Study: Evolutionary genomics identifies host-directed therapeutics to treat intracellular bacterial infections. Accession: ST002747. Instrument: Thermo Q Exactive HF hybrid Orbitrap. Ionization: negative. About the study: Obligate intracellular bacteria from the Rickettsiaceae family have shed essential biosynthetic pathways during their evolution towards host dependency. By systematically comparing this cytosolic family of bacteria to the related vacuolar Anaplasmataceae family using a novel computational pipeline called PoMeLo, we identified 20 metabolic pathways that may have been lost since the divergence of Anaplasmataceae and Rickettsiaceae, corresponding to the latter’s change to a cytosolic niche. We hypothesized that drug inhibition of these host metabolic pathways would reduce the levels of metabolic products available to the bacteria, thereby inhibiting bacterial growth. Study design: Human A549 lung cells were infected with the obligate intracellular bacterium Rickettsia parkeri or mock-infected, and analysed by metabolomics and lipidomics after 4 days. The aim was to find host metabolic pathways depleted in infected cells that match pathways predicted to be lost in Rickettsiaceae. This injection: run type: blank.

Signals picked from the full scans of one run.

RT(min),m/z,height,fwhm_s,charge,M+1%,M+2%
1.61,166.8330,9.7e4,17,-,-,-
1.61,223.8999,8.9e4,15,-,-,-
1.61,196.0107,8.5e4,4,-,-,-
1.61,201.0768,8.1e4,9,-,-,-
1.61,91.0004,7.6e4,9,-,-,-
1.61,183.0662,6.9e4,26,-,-,-
1.61,327.8582,6.9e4,9,-,-,-
1.61,193.0869,6.6e4,22,-,-,-
1.61,225.8973,6.1e4,9,-,-,-
1.61,188.9979,5.5e4,21,-,-,-
1.61,256.8221,5.5e4,15,-,-,-
1.61,297.8690,5.4e4,8,-,-,-
1.62,90.9885,1.6e5,5,-,-,-
1.66,264.9440,1.6e5,8,-,-,-
1.66,306.0942,5.9e4,6,-,-,-
1.67,254.9153,1.0e5,7,-,-,-
1.67,166.0225,3.4e5,9,1,11,-
1.69,181.9916,5.8e4,3,-,-,-
1.69,84.9512,4.8e5,9,-,-,-
1.70,325.8613,1.1e5,9,-,-,-
1.70,305.9473,8.7e4,9,-,-,-
1.70,157.8629,6.4e4,8,-,-,-
1.70,290.8920,5.9e4,7,-,-,-
1.72,258.9911,1.4e5,3,-,-,-
1.72,93.0458,5.6e5,14,-,-,-
1.72,187.0611,2.2e5,5,-,-,-
1.72,201.8019,1.0e5,8,-,-,-
1.72,248.9622,9.0e4,3,-,-,-
1.72,189.1131,7.5e4,10,-,-,-
1.72,97.0658,5.9e4,4,-,-,-
1.72,258.8189,5.6e4,17,-,-,-
1.72,371.0148,4.9e4,7,-,-,-
1.73,199.8049,4.5e5,17,-,-,-
1.73,85.0295,1.3e5,8,-,-,-
1.73,215.0924,9.4e4,6,-,-,-
1.73,102.9568,8.2e4,5,-,-,-
1.73,245.1029,7.7e4,10,-,-,-
1.73,329.8096,7.4e4,19,-,-,-
1.73,141.0556,7.3e4,32,-,-,-
1.73,151.9844,7.0e4,10,-,-,-
1.73,233.0043,6.0e4,23,-,-,-
1.73,321.0177,5.5e4,9,-,-,-
1.74,71.0138,9.3e4,15,-,-,-
1.74,185.8655,2.6e5,5,-,-,-
1.74,171.0662,1.6e5,7,-,-,-
1.76,137.0069,7.1e4,4,-,-,-
1.76,356.9993,6.1e4,8,-,-,-
1.77,191.8550,4.3e5,5,-,-,-
1.77,141.8679,4.2e5,5,-,-,-
1.77,143.8650,2.2e5,5,-,-,-
1.77,265.8771,9.3e4,5,-,-,-
1.77,199.8867,7.5e4,6,-,-,-
1.77,322.9952,5.0e4,9,-,-,-
1.77,353.8489,5.0e4,5,-,-,-
1.78,218.8759,9.4e4,5,-,-,-
1.78,356.8288,7.8e4,3,-,-,-
1.78,281.9340,6.6e4,5,-,-,-
1.78,193.8154,5.0e4,10,-,-,-
1.79,170.8840,3.6e5,7,-,-,-
1.79,292.8962,1.9e5,8,-,-,-
1.79,282.8409,1.6e5,5,-,-,-
1.79,366.8572,1.6e5,5,-,-,-
1.79,298.8072,1.5e5,19,-,-,-
1.79,341.8358,9.8e4,5,-,-,-
1.79,213.8831,9.4e4,5,-,-,-
1.79,182.9883,7.6e4,33,-,-,-
1.79,370.8391,7.3e4,3,-,-,-
1.79,316.9094,7.1e4,4,-,-,-
1.79,88.0040,6.6e4,29,-,-,-
1.79,249.9967,6.5e4,4,-,-,-
1.79,216.8189,6.0e4,4,-,-,-
1.79,103.9200,6.1e5,2,-,-,-
1.79,172.0978,7.0e4,5,-,-,-
1.79,324.8461,5.8e4,2,-,-,-
1.79,294.9141,5.7e4,2,-,-,-
1.79,271.0012,5.0e4,8,-,-,-
1.80,186.8975,2.9e5,7,-,-,-
1.80,188.8946,9.7e4,15,-,-,-
1.80,368.8577,5.7e4,4,-,-,-
1.80,216.9370,5.5e4,7,-,-,-
1.81,122.8939,4.7e5,17,-,-,-
1.81,103.0400,4.1e5,5,-,-,-
1.81,383.8474,1.5e5,4,-,-,-
1.81,216.8831,1.4e5,4,-,-,-
1.81,209.9189,1.1e5,17,-,-,-
1.81,200.0311,1.0e5,5,-,-,-
1.81,166.8916,6.8e4,10,-,-,-
1.81,138.0196,6.6e4,37,-,-,-
1.81,214.8228,1.9e5,4,-,-,-
1.81,124.8910,1.8e5,9,-,-,-
1.81,104.9279,1.2e5,3,-,-,-
1.81,214.9347,1.1e5,4,-,-,-
1.81,222.9135,9.3e4,20,-,-,-
1.82,163.9287,2.5e5,14,-,-,-
1.82,90.9879,2.3e5,9,-,-,-
1.82,217.8774,8.7e4,7,-,-,-
1.82,130.0872,6.1e4,3,-,-,-
1.82,112.9640,5.7e4,8,-,-,-
1.83,379.8654,3.8e5,27,-,-,-
1.83,180.9187,1.2e5,7,-,-,-
1.83,163.9134,6.0e4,7,-,-,-
1.83,211.9144,5.4e4,6,-,-,-
1.84,91.0192,2.2e5,11,-,-,-
1.85,91.0069,9.9e4,9,-,-,-
1.85,407.8605,9.5e4,28,-,-,-
1.85,242.9627,6.7e4,7,-,-,-
1.85,148.9699,5.3e4,5,-,-,-
1.85,356.9989,5.3e4,3,-,-,-
1.85,213.9166,6.7e5,22,-,-,-
1.85,193.9105,4.0e5,19,-,-,-
1.85,124.9911,8.7e4,5,-,-,-
1.85,144.0665,6.4e4,17,-,-,-
1.86,60.4760,6.8e5,26,-,-,-
1.86,149.9125,5.2e5,27,-,-,-
1.86,211.0181,3.7e5,14,-,-,-
1.86,226.9090,3.6e5,29,-,-,-
1.86,303.8867,3.0e5,25,-,-,-
1.86,60.9762,1.4e5,28,-,-,-
1.86,510.1297,6.7e4,4,-,-,-
1.86,146.9985,6.1e4,17,-,-,-
1.87,91.0054,1.4e5,16,-,-,-
1.87,228.9045,1.4e5,29,-,-,-
1.87,396.8556,1.7e5,16,-,-,-
1.87,204.9318,1.7e5,26,-,-,-
1.87,385.8479,1.7e5,14,-,-,-
1.87,246.9272,1.4e5,22,-,-,-
1.87,61.4741,7.5e4,28,-,-,-
1.87,146.9623,7.0e4,17,-,-,-
1.88,265.9120,5.8e5,25,-,-,-
1.88,243.8302,2.1e5,15,-,-,-
1.88,60.9752,1.7e5,28,-,-,-
1.88,202.9289,1.4e5,21,-,-,-
1.88,282.9017,1.3e5,5,-,-,-
1.88,387.8435,6.7e4,7,-,-,-
1.89,63.9925,7.0e5,25,-,-,-
1.89,188.9038,8.0e4,10,-,-,-
1.89,250.9196,7.5e4,29,-,-,-
1.89,241.9645,7.3e5,5,-,-,-
1.89,62.9853,3.9e5,17,-,-,-
1.89,239.9719,6.8e4,11,-,-,-
1.89,102.0196,6.2e4,3,-,-,-
1.90,241.8844,6.0e5,27,-,-,-
1.90,241.8874,4.9e5,14,-,-,-
1.90,246.8952,2.6e5,22,-,-,-
1.90,269.9065,2.3e5,26,-,-,-
1.90,254.2295,9.9e4,25,-,-,-
1.91,243.9703,2.3e5,10,-,-,-
1.91,241.8758,1.5e5,11,-,-,-
1.91,380.8661,1.1e5,10,-,-,-
1.91,104.9275,1.0e5,7,-,-,-
1.91,101.9247,9.1e4,14,-,-,-
1.91,217.8772,8.0e4,4,-,-,-
1.91,183.0330,6.6e4,12,-,-,-
1.91,113.9888,5.6e4,4,-,-,-
1.92,196.9063,1.1e5,13,-,-,-
1.92,197.8897,6.5e4,12,-,-,-
1.92,266.9123,6.3e4,7,-,-,-
1.92,211.9213,6.1e4,12,-,-,-
1.92,273.8833,1.4e5,15,-,-,-
1.92,186.9056,1.3e5,13,-,-,-
1.93,244.8966,4.8e5,26,-,-,-
1.93,259.8773,2.7e5,24,-,-,-
1.93,241.9262,1.2e5,3,-,-,-
1.93,148.9701,5.9e4,4,-,-,-
1.94,249.8920,2.6e5,26,-,-,-
1.94,391.0016,9.0e4,3,-,-,-
1.94,339.0087,8.3e4,5,-,-,-
1.94,387.8433,5.7e4,2,-,-,-
1.94,325.1843,5.0e4,4,-,-,-
1.94,220.9266,1.1e5,24,-,-,-
1.94,182.9191,1.0e5,17,-,-,-
1.94,146.9333,6.1e4,24,-,-,-
1.94,219.0870,6.1e4,6,-,-,-
1.95,241.8264,6.1e5,4,-,-,-
1.95,249.9218,2.8e5,12,-,-,-
1.95,116.9207,7.5e4,17,-,-,-
1.95,200.9979,7.5e4,3,-,-,-
1.95,191.8550,7.4e4,9,-,-,-
1.95,61.4749,7.1e4,12,-,-,-
1.95,233.9298,6.3e4,5,-,-,-
1.95,188.9979,5.0e4,4,-,-,-
1.96,167.9793,7.4e5,9,-,-,-
1.96,311.8570,1.9e5,25,-,-,-
1.96,214.9359,1.3e5,7,-,-,-
1.96,245.9639,9.7e4,6,-,-,-
1.96,197.9105,9.3e4,10,-,-,-
1.96,333.8996,8.3e4,24,-,-,-
1.96,326.9887,5.8e4,2,-,-,-
1.96,146.9233,5.3e4,6,-,-,-
1.96,252.9570,1.1e5,7,-,-,-
1.96,104.9280,1.0e5,10,-,-,-
1.96,187.0611,7.4e4,5,-,-,-
1.96,296.9980,7.4e4,10,-,-,-
1.98,207.9310,7.3e4,16,-,-,-
1.98,244.9855,6.6e4,7,-,-,-
1.98,250.0566,5.6e4,2,-,-,-
1.98,207.0121,5.5e5,5,-,-,-
1.98,242.9624,9.0e4,4,-,-,-
1.98,213.8833,5.6e4,6,-,-,-
1.98,124.0403,5.4e4,2,-,-,-
2.01,131.0349,1.0e5,6,-,-,-
2.01,169.0174,8.0e4,10,-,-,-
2.01,237.8860,5.2e4,4,-,-,-
2.03,145.9235,6.5e4,8,-,-,-
2.03,241.9711,6.6e5,7,-,-,-
2.03,382.8395,1.1e5,22,-,-,-
2.03,223.8721,7.9e4,19,-,-,-
2.03,197.9104,6.6e4,4,-,-,-
2.03,91.0592,5.3e4,5,-,-,-
2.04,315.9302,1.3e5,25,-,-,-
2.04,91.0066,1.2e5,4,-,-,-
2.05,309.8601,4.2e5,29,-,-,-
2.05,129.9757,1.9e5,5,-,-,-
2.05,252.9161,1.4e5,30,-,-,-
2.05,233.8784,1.3e5,9,-,-,-
2.05,201.0768,9.4e4,9,-,-,-
2.05,217.8774,8.4e4,5,-,-,-
2.05,246.8641,5.7e4,11,-,-,-
2.05,351.0088,5.0e4,8,-,-,-
2.05,241.9646,4.9e5,3,-,-,-
2.05,243.9657,1.2e5,8,-,-,-
2.05,214.8231,1.2e5,13,-,-,-
2.05,184.0072,1.1e5,16,-,-,-
2.05,142.0508,7.9e4,5,-,-,-
2.05,325.1842,7.9e4,7,-,-,-
2.05,205.9234,6.5e4,7,-,-,-
2.05,326.9895,6.2e4,2,-,-,-
2.05,166.8915,5.8e4,6,-,-,-
2.05,305.0232,5.5e4,4,-,-,-
2.06,276.8675,6.1e5,26,-,-,-
2.06,197.8078,5.9e5,5,-,-,-
2.06,224.8269,5.1e5,6,-,-,-
2.06,222.8297,5.1e5,6,-,-,-
2.06,195.8108,4.2e5,7,-,-,-
2.06,231.9427,2.5e5,28,-,-,-
2.06,199.8050,2.3e5,8,-,-,-
2.06,278.8648,1.9e5,13,-,-,-
2.06,226.8241,1.5e5,14,-,-,-
2.06,323.9534,1.1e5,6,-,-,-
2.06,253.8428,1.0e5,11,-,-,-
2.06,387.8437,6.2e4,5,-,-,-
2.06,101.9337,5.9e4,13,-,-,-
2.07,296.9342,9.3e4,5,-,-,-
2.07,334.8835,6.1e4,5,-,-,-
2.07,339.0076,5.1e4,6,-,-,-
2.08,244.9035,8.9e4,28,-,-,-
2.08,390.8704,6.5e4,15,-,-,-
2.08,258.9019,5.6e4,5,-,-,-
2.09,241.9676,7.2e5,8,-,-,-
2.09,251.8458,5.1e5,17,-,-,-
2.09,243.9684,1.8e5,10,-,-,-
2.09,101.0607,8.7e4,5,-,-,-
2.10,110.9756,3.9e5,27,-,-,-
2.10,337.8788,9.7e4,4,-,-,-
2.10,245.9648,6.8e4,15,-,-,-
2.10,101.9248,6.8e4,12,-,-,-
2.10,145.9233,6.2e4,3,-,-,-
2.10,117.9287,5.2e4,2,-,-,-
2.10,214.0707,7.1e4,10,-,-,-
2.12,241.9219,1.5e5,13,-,-,-
2.12,195.9535,1.0e5,4,-,-,-
2.12,316.9208,6.9e4,20,-,-,-
2.12,234.8558,9.8e4,27,-,-,-
2.12,358.9952,5.9e4,3,-,-,-
2.13,194.9056,1.1e5,5,-,-,-
2.13,188.9037,7.1e4,14,-,-,-
2.13,205.9232,7.1e4,3,-,-,-
2.13,136.8628,6.5e4,12,-,-,-
2.13,135.9183,4.9e4,2,-,-,-
2.13,510.1305,4.9e4,3,-,-,-
2.14,62.9853,4.0e5,8,-,-,-
2.14,162.9398,3.0e5,29,-,-,-
2.14,260.8970,1.1e5,26,-,-,-
2.14,241.9714,5.7e5,4,-,-,-
2.14,111.0199,8.6e4,20,-,-,-
2.14,146.9999,5.7e4,3,-,-,-
2.15,248.8937,1.9e5,14,-,-,-
2.16,286.8967,3.1e5,25,-,-,-
2.16,243.8265,1.7e5,6,-,-,-
2.16,197.9059,1.2e5,25,-,-,-
2.16,214.9358,8.4e4,4,-,-,-
2.16,148.9700,7.8e4,16,-,-,-
2.17,161.9135,7.3e5,24,-,-,-
2.17,261.8749,1.0e5,25,-,-,-
2.17,250.8917,9.5e4,7,-,-,-
2.17,136.8916,9.5e4,11,-,-,-
2.17,197.0426,9.3e4,28,-,-,-
2.17,266.9123,8.5e4,8,-,-,-
2.17,182.9883,8.0e4,19,-,-,-
2.17,325.1845,6.0e4,6,-,-,-
2.17,363.8760,5.7e4,29,-,-,-
2.17,319.0024,5.4e4,6,-,-,-
2.19,241.8333,5.8e5,3,-,-,-
2.19,91.0193,2.3e5,6,-,-,-
2.19,265.0112,2.0e5,6,-,-,-
2.19,90.9884,1.7e5,4,-,-,-
2.19,243.8324,1.6e5,4,-,-,-
2.19,221.8744,9.0e4,23,-,-,-
2.19,258.9022,6.7e4,3,-,-,-
2.19,146.9983,6.5e4,11,-,-,-
2.19,104.9275,6.1e4,5,-,-,-
2.19,134.8945,2.5e5,24,-,-,-
2.19,334.8839,6.7e4,4,-,-,-
2.19,90.0277,5.4e4,9,-,-,-
2.20,159.8867,1.7e5,18,-,-,-
2.20,232.8587,1.5e5,9,-,-,-
2.20,162.9136,8.3e4,23,-,-,-
2.21,161.8845,1.1e5,23,-,-,-
2.22,241.8286,6.4e5,5,-,-,-
2.22,241.9644,3.8e5,4,-,-,-
2.22,243.8294,1.6e5,4,-,-,-
2.22,311.1688,1.0e5,6,-,-,-
2.22,146.9335,7.0e4,6,-,-,-
2.22,234.1581,6.6e4,7,-,-,-
2.22,246.8642,5.9e4,6,-,-,-
2.22,117.0556,5.7e4,25,-,-,-
2.23,247.8990,1.1e5,27,-,-,-
2.23,182.9192,7.6e4,8,-,-,-
2.23,247.8533,6.2e4,6,-,-,-
2.23,288.9115,6.1e4,15,-,-,-
2.24,241.9716,3.8e5,4,-,-,-
2.24,243.9720,8.8e4,4,-,-,-
2.25,214.9383,1.3e5,21,-,-,-
2.25,383.8475,7.3e4,6,-,-,-
2.25,316.9092,7.0e4,7,-,-,-
2.26,282.8410,2.5e5,6,-,-,-
2.26,284.8380,1.8e5,5,-,-,-
2.26,216.8834,1.0e5,2,-,-,-
2.26,82.9719,8.6e4,127,-,-,-
2.26,188.8946,7.6e4,5,-,-,-
2.26,153.8684,5.8e4,5,-,-,-
2.26,283.0013,5.3e4,9,-,-,-
2.26,122.8939,3.6e5,9,-,-,-
2.26,175.0974,1.3e5,6,-,-,-
2.26,214.9401,1.1e5,4,-,-,-
2.26,214.8246,1.1e5,3,-,-,-
2.26,213.8832,8.7e4,7,-,-,-
2.26,214.8909,7.4e4,4,-,-,-
2.26,243.8323,5.7e4,3,-,-,-
2.27,90.9881,2.2e5,4,-,-,-
2.27,214.8218,1.4e5,5,-,-,-
2.28,217.8775,7.4e4,8,-,-,-
2.28,341.8361,6.1e4,5,-,-,-
2.28,214.8921,5.4e4,3,-,-,-
2.29,91.0198,2.2e5,7,-,-,-
2.29,366.8572,7.1e4,6,-,-,-
2.30,209.9189,8.0e4,11,-,-,-
2.30,143.8650,1.8e5,11,-,-,-
2.30,219.8452,9.5e4,14,-,-,-
2.30,218.8760,8.9e4,7,-,-,-
2.30,113.0073,5.9e4,21,-,-,-
2.30,255.9897,5.1e4,11,-,-,-
2.30,153.8999,4.9e4,8,-,-,-
2.31,185.8656,2.2e5,11,-,-,-
2.31,265.8772,7.6e4,9,-,-,-
2.31,214.8207,7.3e4,6,-,-,-
2.31,221.8423,6.8e4,14,-,-,-
2.32,197.8897,2.4e5,10,-,-,-
2.33,191.8549,3.1e5,12,-,-,-
2.33,297.8691,7.9e4,16,-,-,-
2.33,141.8679,3.0e5,12,-,-,-
2.33,199.8865,7.4e4,10,-,-,-
2.33,258.8188,6.2e4,14,-,-,-
2.33,253.8268,6.0e4,14,-,-,-
2.33,261.8924,5.5e4,21,-,-,-
2.34,144.0665,1.7e5,5,-,-,-
2.34,299.8661,7.4e4,13,-,-,-
2.34,191.9321,6.5e4,25,-,-,-
2.34,112.9633,5.7e4,9,-,-,-
2.35,192.9286,1.5e5,41,-,-,-
2.37,189.9315,8.4e4,40,-,-,-
2.38,194.9242,7.5e4,16,-,-,-
2.38,261.8131,4.9e4,14,-,-,-
2.38,103.0400,4.3e5,18,-,-,-
2.38,259.8161,3.0e5,16,-,-,-
2.38,102.9487,2.0e5,38,-,-,-
2.38,188.9331,1.4e5,35,-,-,-
2.38,136.9097,1.1e5,13,-,-,-
2.38,315.8333,1.1e5,11,-,-,-
2.38,119.9468,8.1e4,13,-,-,-
2.38,205.0716,7.1e4,5,-,-,-
2.38,256.8219,6.8e4,15,-,-,-
2.38,215.8684,5.8e4,17,-,-,-
2.39,87.9253,7.5e4,9,-,-,-
2.39,172.8678,7.2e4,9,-,-,-
2.40,180.8996,2.8e5,16,-,-,-
2.40,170.8707,1.2e5,11,-,-,-
2.40,126.8809,7.2e4,8,-,-,-
2.40,203.0925,6.4e4,15,-,-,-
2.40,144.9432,8.0e4,13,-,-,-
2.40,317.8303,8.0e4,10,-,-,-
2.40,217.1080,6.8e4,11,-,-,-
2.40,258.9158,6.0e4,15,-,-,-
2.41,339.8383,7.4e4,21,-,-,-
2.42,158.0821,1.0e5,34,-,-,-
2.42,386.8414,5.5e4,12,-,-,-
2.42,285.9085,5.3e4,34,-,-,-
2.42,182.8964,8.4e4,12,-,-,-
2.43,140.9860,2.2e5,15,-,-,-
2.43,240.9108,1.4e5,22,-,-,-
